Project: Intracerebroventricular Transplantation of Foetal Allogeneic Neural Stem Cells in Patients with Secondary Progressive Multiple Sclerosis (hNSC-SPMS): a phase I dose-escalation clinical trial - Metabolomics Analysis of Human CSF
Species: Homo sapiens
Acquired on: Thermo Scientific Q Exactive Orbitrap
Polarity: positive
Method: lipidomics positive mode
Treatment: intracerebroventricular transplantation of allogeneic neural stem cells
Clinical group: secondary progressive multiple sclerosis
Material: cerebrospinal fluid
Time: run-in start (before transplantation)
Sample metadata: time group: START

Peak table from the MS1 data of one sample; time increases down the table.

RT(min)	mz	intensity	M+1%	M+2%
2.56	651.1444	9.5e4	-	-
2.56	261.1485	9.2e4	-	-
2.56	772.2904	5.3e4	-	-
2.58	259.1903	8.0e4	-	-
2.58	329.0069	5.4e4	-	-
2.58	210.1064	2.4e4	-	-
2.60	852.2272	5.3e4	83	59
2.60	389.0155	2.5e4	-	-
2.62	262.9817	5.4e4	-	-
2.62	508.1900	5.4e4	-	-
2.64	688.1607	2.6e5	59	-
2.64	632.1925	1.3e5	-	-
2.64	729.1868	5.1e4	-	-
2.64	302.0583	2.4e4	-	-
2.64	451.3448	1.9e4	-	-
2.66	669.1549	9.1e4	63	39
2.66	321.3154	8.7e4	-	-
2.66	647.1652	8.3e4	57	-
2.66	312.3261	5.0e4	-	-
2.66	596.1582	3.1e4	-	-
2.66	344.9851	2.7e4	-	-
2.66	396.3948	2.7e4	-	-
2.68	360.3237	2.0e5	23	-
2.68	780.1902	6.9e4	-	-
2.68	671.2453	2.5e4	-	-
2.68	496.4209	1.6e4	-	-
2.71	781.1888	1.2e5	76	50
2.71	419.3156	1.2e5	30	-
2.71	173.1287	4.5e4	-	-
2.71	368.4252	4.1e4	-	-
2.71	797.1610	4.1e4	-	-
2.71	633.1925	3.5e4	-	-
2.71	441.2970	2.7e4	-	-
2.71	247.1666	2.5e4	-	-
2.71	261.1308	2.3e4	-	-
2.71	403.1274	1.6e4	-	-
2.71	286.0996	1.5e4	-	-
2.75	614.1648	3.1e4	-	-
2.75	277.1757	1.9e4	-	-
2.75	170.1653	1.5e4	-	-
2.77	366.3733	1.0e5	22	-
2.77	746.1524	4.4e4	70	-
2.77	433.3315	3.8e4	-	-
2.77	745.1537	3.3e4	-	-
2.77	598.1998	2.4e4	-	-
2.77	155.1180	1.8e4	-	-
2.79	803.2067	4.5e4	58	60
2.79	767.1355	2.6e4	-	-
2.79	583.2075	2.3e4	-	-
2.79	519.3436	2.0e4	-	-
2.79	183.1130	1.3e4	-	-
2.81	716.2292	2.8e5	68	50
2.81	891.2775	2.2e5	83	71
2.81	757.2556	1.8e5	60	53
2.81	850.2511	1.5e5	-	-
2.81	851.2517	1.5e5	78	-
2.81	473.2650	5.3e4	-	-
2.81	170.1541	1.5e4	-	-
2.84	912.1966	3.8e4	92	75
2.84	340.3577	3.6e4	-	-
2.84	953.2233	3.3e4	77	72
2.84	204.1166	2.9e4	-	-
2.84	459.2856	1.9e4	-	-
2.86	447.3470	1.5e5	33	-
2.86	505.4002	4.5e4	-	-
2.86	469.3292	3.3e4	-	-
2.86	570.4582	2.2e4	-	-
2.86	445.2335	1.4e4	-	-
2.88	425.3626	1.9e4	-	-
2.88	614.4835	1.6e4	-	-
2.90	685.1851	3.7e4	-	-
2.92	721.5069	2.2e5	51	-
2.92	664.4573	9.4e4	-	-
2.92	750.5584	6.4e4	60	-
2.92	680.4803	3.4e4	-	-
2.92	764.5745	2.2e4	-	-
2.92	200.0233	1.7e4	-	-
2.92	563.0754	1.5e4	-	-
2.94	328.0910	2.6e4	-	-
2.94	185.1287	2.3e4	-	-
2.94	195.0873	1.4e4	-	-
2.97	142.0351	7.3e4	-	-
2.97	782.5693	3.7e4	-	-
2.97	200.9968	3.1e4	-	-
2.97	206.0276	2.6e4	-	-
2.97	551.6327	2.6e4	-	-
2.97	206.1752	2.4e4	-	-
2.99	199.9992	1.1e5	-	-
2.99	171.1494	7.5e4	-	-
2.99	758.5698	4.7e4	-	-
2.99	201.0974	4.4e4	-	-
2.99	394.3464	4.1e4	-	-
2.99	176.9832	3.5e4	-	-
2.99	227.1061	2.1e4	-	-
2.99	168.1134	1.6e4	-	-
3.01	241.0860	9.6e4	-	-
3.01	202.1290	2.3e4	-	-
3.01	241.2163	2.2e4	-	-
3.01	171.1381	2.1e4	-	-
3.01	197.1287	1.9e4	-	-
